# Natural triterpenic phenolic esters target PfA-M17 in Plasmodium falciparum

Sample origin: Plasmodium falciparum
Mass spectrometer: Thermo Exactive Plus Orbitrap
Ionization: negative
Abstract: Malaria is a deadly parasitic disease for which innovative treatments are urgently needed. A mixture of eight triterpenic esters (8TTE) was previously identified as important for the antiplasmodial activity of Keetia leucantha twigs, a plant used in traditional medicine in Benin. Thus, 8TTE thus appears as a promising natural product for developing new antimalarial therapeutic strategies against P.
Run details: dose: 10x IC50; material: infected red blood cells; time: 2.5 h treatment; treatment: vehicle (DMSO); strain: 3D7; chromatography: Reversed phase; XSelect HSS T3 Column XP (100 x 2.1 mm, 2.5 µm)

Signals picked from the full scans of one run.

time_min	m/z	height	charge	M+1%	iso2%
19.57	413.266	9.1e5	-	-	-
19.57	427.354	7.6e5	-	-	-
19.57	615.438	7.0e5	-	-	-
19.57	747.565	6.6e5	-	-	-
19.57	342.210	5.9e5	-	-	-
19.57	645.449	5.6e5	-	-	-
19.58	385.308	4.7e6	1	22	-
19.58	633.449	4.0e6	1	35	-
19.58	566.418	2.0e6	1	33	-
19.58	370.216	1.8e6	1	26	42
19.58	597.413	1.7e6	1	34	-
19.58	410.255	1.6e6	-	-	-
19.58	400.234	1.0e6	-	-	-
19.58	565.423	1.0e6	-	-	-
19.58	343.224	1.0e6	-	-	-
19.58	625.517	9.8e5	-	-	-
19.58	357.229	9.0e5	-	-	-
19.58	648.460	7.6e5	-	-	-
19.58	527.371	7.3e5	-	-	-
19.58	525.355	5.3e5	-	-	-
19.58	415.354	5.2e5	-	-	-
19.58	662.476	5.1e5	-	-	-
19.58	360.220	2.9e6	-	-	-
19.58	352.250	2.8e6	1	20	-
19.58	404.227	1.9e6	-	-	-
19.58	598.444	1.8e6	1	34	-
19.58	580.434	1.2e6	1	31	-
19.58	649.444	1.2e6	-	-	-
19.58	285.126	1.1e6	-	-	-
19.58	474.392	1.1e6	1	37	-
19.58	403.231	8.9e5	-	-	-
19.58	591.439	8.7e5	-	-	-
19.58	386.211	7.2e5	-	-	-
19.58	633.497	7.1e5	-	-	-
19.58	364.214	6.7e5	-	-	-
19.58	713.580	6.5e5	-	-	-
19.58	564.402	5.0e5	-	-	-
19.58	362.217	5.0e5	-	-	-
19.58	556.433	4.9e5	-	-	-
19.58	465.297	4.9e5	-	-	-
19.58	583.434	4.9e5	-	-	-
19.58	609.413	4.9e5	-	-	-
19.59	603.439	4.5e6	1	36	-
19.59	279.160	3.9e6	1	17	-
19.59	346.224	3.4e6	1	17	-
19.59	401.302	2.0e6	1	24	-
19.59	555.402	1.5e6	1	29	-
19.59	322.239	8.5e5	-	-	-
19.59	341.281	7.6e5	-	-	-
19.59	535.412	7.0e5	-	-	-
19.59	268.184	6.9e5	-	-	-
19.59	318.210	6.8e5	-	-	-
19.59	372.259	6.3e5	-	-	-
19.59	622.443	6.2e5	-	-	-
19.59	608.465	5.7e5	-	-	-
19.59	592.433	5.5e5	-	-	-
19.59	337.208	5.4e5	-	-	-
19.59	527.407	5.0e5	-	-	-
19.60	619.433	1.8e6	1	36	-
19.60	335.211	1.6e6	-	-	-
19.60	569.418	1.6e6	1	33	-
19.60	316.249	1.0e6	-	-	-
19.60	373.220	7.3e5	-	-	-
19.60	610.480	5.7e5	-	-	-
19.60	552.439	5.4e5	-	-	-
19.61	567.402	3.7e6	1	32	-
19.61	525.391	2.3e6	1	29	-
19.61	683.569	1.2e6	1	40	-
19.61	636.460	1.1e6	1	45	-
19.61	603.486	1.0e6	1	37	-
19.61	450.347	6.1e5	-	-	-
19.61	618.448	6.1e5	-	-	-
19.61	550.423	5.2e5	-	-	-
19.62	568.433	4.5e6	1	32	-
19.62	358.260	3.3e6	1	13	-
19.62	579.402	2.1e6	1	34	-
19.62	374.217	2.0e6	-	-	-
19.62	330.210	1.2e6	-	-	-
19.62	495.345	1.0e6	1	28	-
19.62	620.465	8.3e5	-	-	-
19.62	624.460	8.1e5	-	-	-
19.62	350.195	6.2e5	-	-	-
19.62	554.417	6.1e5	-	-	-
19.62	640.492	5.7e5	-	-	-
19.62	515.370	5.1e5	-	-	-
19.63	539.407	3.7e6	1	29	-
19.63	401.339	2.4e6	-	-	-
19.63	638.476	2.2e6	1	40	-
19.63	594.449	1.6e6	1	31	-
19.63	332.223	1.6e6	1	25	-
19.63	389.245	1.4e6	1	27	-
19.63	347.234	1.0e6	-	-	-
19.63	604.470	1.0e6	1	39	-
19.63	341.197	9.8e5	-	-	-
19.63	622.480	9.3e5	1	30	-
19.63	497.360	8.7e5	-	-	-
19.63	621.449	6.3e5	-	-	-
19.63	652.454	5.6e5	-	-	-
19.63	269.189	5.3e5	-	-	-
19.63	584.428	5.1e5	-	-	-
19.63	607.434	4.9e5	-	-	-
19.63	523.376	4.8e5	-	-	-
19.64	593.418	3.6e6	1	32	-
19.64	429.297	3.4e6	1	23	-
19.64	581.418	3.0e6	1	31	-
19.64	438.359	2.6e6	1	32	-
19.64	403.260	1.4e6	1	34	-
19.64	316.169	1.2e6	-	-	-
19.64	510.391	1.1e6	-	-	-
19.64	522.392	9.1e5	-	-	-
19.64	553.423	7.0e5	-	-	-
19.64	479.386	5.3e5	-	-	-
19.64	631.481	5.3e5	-	-	-
19.64	508.376	4.7e5	-	-	-
19.65	464.302	1.3e6	-	-	-
19.65	357.192	5.9e5	-	-	-
19.65	678.542	5.6e5	-	-	-
19.65	575.407	5.6e5	-	-	-
19.65	589.423	5.3e5	-	-	-
19.66	330.184	4.1e6	1	18	32
19.66	372.276	3.9e6	1	22	-
19.66	382.260	3.7e6	1	22	-
19.66	293.187	1.8e6	-	-	-
19.66	509.360	1.6e6	-	-	-
19.66	384.240	1.4e6	1	24	-
19.66	577.423	1.0e6	-	-	-
19.66	355.226	6.8e5	-	-	-
19.66	331.224	6.3e5	-	-	-
19.66	507.344	6.1e5	-	-	-
19.67	370.260	4.9e6	1	21	-
19.67	329.245	4.4e6	1	18	-
19.67	386.255	1.6e6	1	21	-
19.67	521.360	1.5e6	1	35	-
19.67	704.559	9.7e5	-	-	-
19.67	424.307	9.4e5	-	-	-
19.67	606.449	8.1e5	-	-	-
19.67	364.250	7.4e5	-	-	-
19.67	343.226	6.6e5	-	-	-
19.68	607.506	4.0e6	1	38	-
19.68	473.218	1.8e6	1	29	-
19.68	338.234	1.6e6	1	20	-
19.68	326.296	1.3e6	-	-	-
19.68	477.334	7.4e5	-	-	-
19.68	692.559	7.2e5	-	-	-
19.68	350.281	6.1e5	-	-	-
19.68	334.203	5.6e5	-	-	-
19.69	595.506	4.3e6	1	36	-
19.69	389.318	1.1e6	-	-	-
19.69	611.537	9.5e5	-	-	-
19.69	304.169	8.4e5	-	-	-
19.69	373.226	7.0e5	-	-	-
19.69	696.591	6.1e5	-	-	-
19.69	662.585	6.0e5	1	50	-
19.69	510.363	5.2e5	-	-	-
19.70	626.548	2.4e6	1	40	-
19.70	597.522	2.1e6	1	41	-
19.70	593.527	1.9e6	1	41	-
19.70	439.354	1.7e6	-	-	-
19.70	276.161	1.5e6	-	-	-
19.70	664.564	9.6e5	1	43	-
19.70	510.228	8.7e5	-	-	-
19.70	661.553	8.3e5	-	-	-
19.70	408.310	7.9e5	-	-	-
19.70	576.511	5.6e5	-	-	-
19.70	573.391	4.7e5	-	-	-
19.71	252.161	4.3e6	1	17	-
19.71	278.176	4.0e6	1	15	-
19.71	432.331	3.2e6	1	21	-
19.71	356.245	2.3e6	1	17	-
19.71	431.335	1.6e6	-	-	-
19.71	290.176	1.5e6	-	-	-
19.71	402.341	1.2e6	-	-	-
19.71	283.192	1.1e6	-	-	-
19.71	357.313	1.1e6	-	-	-
19.71	636.532	9.8e5	1	43	-
19.71	362.283	9.1e5	-	-	-
19.71	485.433	6.6e5	-	-	-
19.71	661.601	6.6e5	-	-	-
19.71	680.595	6.4e5	-	-	-
19.71	678.580	6.2e5	-	-	-
19.71	573.485	5.9e5	-	-	-
19.71	585.522	5.2e5	-	-	-
19.72	625.517	1.1e6	1	38	-
19.72	555.475	1.1e6	1	31	-
19.72	386.328	1.0e6	-	-	-
19.72	403.274	6.6e5	-	-	-
19.72	337.214	6.1e5	-	-	-
19.72	553.459	5.4e5	-	-	-
19.72	627.532	1.0e6	1	36	-
19.72	720.663	9.8e5	1	51	-
19.72	640.564	8.7e5	1	48	-
19.72	577.496	5.8e5	-	-	-
19.72	694.575	5.0e5	-	-	-
19.73	339.229	2.6e6	1	19	-
19.73	328.249	1.7e6	1	18	-
19.73	313.250	1.2e6	-	-	-
19.73	349.227	1.1e6	-	-	-
19.73	286.166	6.9e5	-	-	-
19.73	451.282	6.7e5	-	-	-
19.73	578.527	6.0e5	-	-	-
19.73	610.553	5.2e5	-	-	-
19.73	374.274	5.1e5	-	-	-
19.73	265.181	5.1e5	-	-	-
19.73	475.125	4.8e5	-	-	-
19.74	311.235	4.5e6	1	19	-
19.74	285.218	1.5e6	-	-	-
19.74	398.255	9.5e5	-	-	-
19.74	342.210	7.6e5	-	-	-
19.74	438.287	7.1e5	-	-	-
19.74	329.209	6.2e5	-	-	-
19.75	314.234	2.2e6	1	21	-
19.75	480.345	1.0e6	1	29	-
19.75	375.250	9.4e5	-	-	-
19.75	338.271	5.8e5	-	-	-
19.76	608.538	2.2e6	1	42	-
19.76	396.239	5.3e5	-	-	-
19.76	664.492	4.9e5	-	-	-
19.77	371.255	2.6e6	-	-	-
19.77	373.235	1.8e6	1	19	-
19.77	421.272	1.4e6	1	32	-
19.77	663.508	9.8e5	1	39	-
19.77	562.423	6.0e5	-	-	-
19.77	550.423	5.1e5	-	-	-
19.77	348.266	4.9e5	-	-	-
19.77	319.216	4.9e5	-	-	-
19.78	281.224	4.7e6	1	17	-
19.78	350.234	3.4e6	-	-	-
19.78	317.201	2.6e6	1	17	31
19.78	386.275	1.5e6	-	-	-
19.78	342.265	1.3e6	-	-	-
19.78	508.376	9.8e5	1	35	-
19.78	250.182	6.7e5	-	-	-
19.80	365.281	1.0e6	1	23	-
19.80	401.258	7.1e5	-	-	-
19.81	486.392	3.2e6	1	28	-
19.81	327.229	1.3e6	-	-	-
19.81	276.197	1.1e6	-	-	-
19.81	324.255	6.7e5	-	-	-
19.81	279.245	5.2e5	-	-	-
19.82	313.214	2.0e6	1	14	-
19.82	427.354	5.6e5	-	-	-
19.83	272.223	4.7e6	1	16	-
19.83	345.240	2.9e6	1	18	-
19.83	459.112	9.9e5	2	47	-
19.83	579.511	4.7e5	-	-	-
19.84	337.250	4.2e6	1	21	-
19.84	341.197	2.3e6	1	20	-
19.84	283.192	2.1e6	1	21	-
19.85	256.228	2.4e6	1	16	-
19.85	492.370	1.8e6	1	28	-
19.85	410.328	8.7e5	-	-	-
19.85	292.205	7.2e5	-	-	-
19.85	306.185	7.2e5	-	-	-
19.86	370.216	2.9e6	1	25	31
19.86	422.292	1.8e6	1	27	-
19.86	661.553	1.0e6	1	45	-
19.86	369.276	4.7e6	1	22	-
19.86	334.239	2.9e6	1	21	-
19.86	257.166	2.7e6	1	14	-
19.86	405.253	1.3e6	-	-	-
19.86	369.312	1.2e6	1	22	-
19.86	561.391	1.1e6	1	35	-
19.86	458.349	7.1e5	-	-	-
19.87	265.192	4.0e6	1	14	-
19.87	308.224	1.4e6	1	22	-
19.87	325.203	9.0e5	-	-	-
19.87	523.412	6.1e5	-	-	-
19.88	295.239	1.5e6	-	-	-
19.88	383.328	1.3e6	1	24	-
19.88	439.282	7.7e5	-	-	-
19.88	336.195	6.0e5	-	-	-
19.89	388.271	1.5e6	1	21	-
19.89	413.339	9.9e5	1	27	-
19.89	403.274	7.4e5	-	-	-
19.90	396.276	3.6e6	1	25	-
19.90	365.245	3.1e6	1	21	-
19.90	313.250	3.0e6	1	20	-
19.90	386.292	2.7e6	1	24	-
19.90	320.223	2.1e6	-	-	-
19.90	379.261	1.2e6	1	25	-
19.90	321.219	6.3e5	-	-	-
19.91	385.308	1.9e6	1	24	-
19.91	578.418	1.0e6	1	34	-
19.92	387.243	4.5e6	1	21	29
19.92	252.197	3.1e6	1	17	-
19.92	427.318	2.7e6	1	26	-
19.93	483.381	3.6e6	1	28	-
19.94	279.208	4.2e6	1	18	-
19.94	335.205	2.7e6	1	11	-
19.94	378.229	1.7e6	1	24	-
19.94	526.423	1.6e6	1	31	-
19.94	530.418	1.6e6	1	30	-
19.94	471.381	1.5e6	1	27	-
19.94	501.392	1.5e6	1	33	-
19.94	459.345	1.3e6	1	23	-
19.94	499.376	1.2e6	1	26	-
19.94	598.481	1.1e6	-	-	-
19.94	389.303	1.0e6	-	-	-
19.94	600.460	1.0e6	1	31	-
19.94	318.208	1.0e6	-	-	-
19.94	567.439	1.0e6	1	23	28
19.94	525.392	9.6e5	-	-	-
19.94	568.434	8.7e5	1	33	-
19.94	277.145	8.7e5	-	-	-
19.94	529.387	7.9e5	-	-	-
19.94	477.355	7.7e5	-	-	-
19.94	512.407	6.8e5	-	-	-
19.94	457.329	5.9e5	-	-	-
19.94	642.544	5.5e5	-	-	-
19.94	540.402	5.3e5	-	-	-
19.94	443.350	5.1e5	-	-	-
19.94	556.434	4.9e5	-	-	-
19.95	403.261	4.4e6	1	33	-
19.95	513.392	3.3e6	1	31	-
19.95	515.407	3.0e6	1	29	-
19.95	291.198	2.8e6	1	12	59
19.95	392.245	1.8e6	1	23	-
19.95	574.423	1.4e6	1	39	-
19.95	570.449	9.9e5	1	33	-
19.95	586.481	9.8e5	1	34	-
19.95	563.407	7.9e5	-	-	-
19.95	549.392	6.7e5	-	-	-
19.95	510.392	6.3e5	-	-	-
19.96	584.465	1.8e6	1	33	-
19.96	598.445	1.1e6	1	39	-
19.96	332.224	1.1e6	-	-	-
19.96	568.470	6.8e5	-	-	-
19.96	553.423	5.1e5	-	-	-
19.97	503.408	2.4e6	1	27	-
19.97	554.418	2.0e6	1	32	-
19.97	634.481	1.9e6	1	36	-
19.97	484.376	1.3e6	1	29	-
19.97	265.158	1.1e6	-	-	-
19.97	596.465	9.3e5	-	-	-
19.97	652.492	8.3e5	-	-	-
19.97	497.397	7.1e5	-	-	-
19.97	626.455	5.2e5	-	-	-
19.98	528.403	3.3e6	1	33	-
19.98	283.239	2.4e6	1	16	-
19.98	566.454	1.7e6	1	35	-
19.98	399.251	1.6e6	1	21	16
19.98	319.216	1.3e6	-	-	-
19.98	622.481	7.7e5	-	-	-
19.98	620.502	7.5e5	-	-	-
19.98	638.512	6.4e5	-	-	-
19.98	359.211	5.5e5	-	-	-
19.98	564.439	5.3e5	-	-	-
19.98	579.439	4.8e5	-	-	-
19.99	565.423	4.8e6	1	31	-
19.99	323.234	4.8e6	1	20	-
19.99	272.224	2.9e6	1	17	-
19.99	606.450	1.8e6	1	36	-
19.99	636.497	1.7e6	1	44	-
19.99	650.476	1.4e6	1	33	-
19.99	344.226	9.4e5	-	-	-
19.99	555.438	7.9e5	-	-	-
19.99	583.434	7.0e5	-	-	-
19.99	620.465	5.4e5	-	-	-
19.99	648.497	5.4e5	-	-	-
19.99	632.465	5.2e5	-	-	-
20.00	580.434	3.8e6	1	37	-
20.00	494.397	3.1e6	1	29	-
20.00	408.276	2.2e6	1	27	-
20.00	388.233	1.7e6	-	-	-
20.00	387.236	8.3e5	-	-	-
20.00	346.203	7.2e5	-	-	-
20.00	617.454	6.5e5	-	-	-
20.00	694.575	5.1e5	-	-	-
20.01	333.196	9.4e5	-	-	-
20.01	549.428	5.0e5	-	-	-
20.01	524.371	4.9e5	-	-	-
20.01	411.360	2.5e6	1	26	-
20.01	527.434	1.8e6	1	43	-
20.01	631.481	5.2e5	-	-	-
20.02	441.298	1.8e6	1	27	-
20.02	289.214	9.7e5	-	-	-
20.02	451.355	9.4e5	1	29	-
20.02	274.203	7.0e5	-	-	-
20.03	256.192	4.0e6	1	15	-
20.03	425.339	3.2e6	1	27	-
20.03	262.182	2.3e6	1	18	-
20.03	299.190	1.9e6	1	16	30
20.03	356.281	1.7e6	-	-	-
20.03	358.272	1.3e6	-	-	-
20.03	490.366	1.3e6	1	36	-
20.03	919.231	9.2e5	1	57	-
20.03	459.112	8.0e5	2	54	-
20.03	391.261	7.7e5	-	-	-
20.03	568.506	6.3e5	-	-	-
20.03	332.187	6.2e5	-	-	-
20.03	635.549	6.0e5	-	-	-
20.03	372.259	5.3e5	-	-	-
20.03	424.271	5.0e5	-	-	-
20.04	548.444	1.9e6	1	36	-
20.04	604.471	1.6e6	1	41	-
20.04	441.370	8.5e5	-	-	-
20.04	293.176	7.1e5	-	-	-
20.06	301.206	3.3e6	1	17	33
20.06	496.413	2.9e6	1	31	-
20.06	606.486	2.5e6	1	35	-
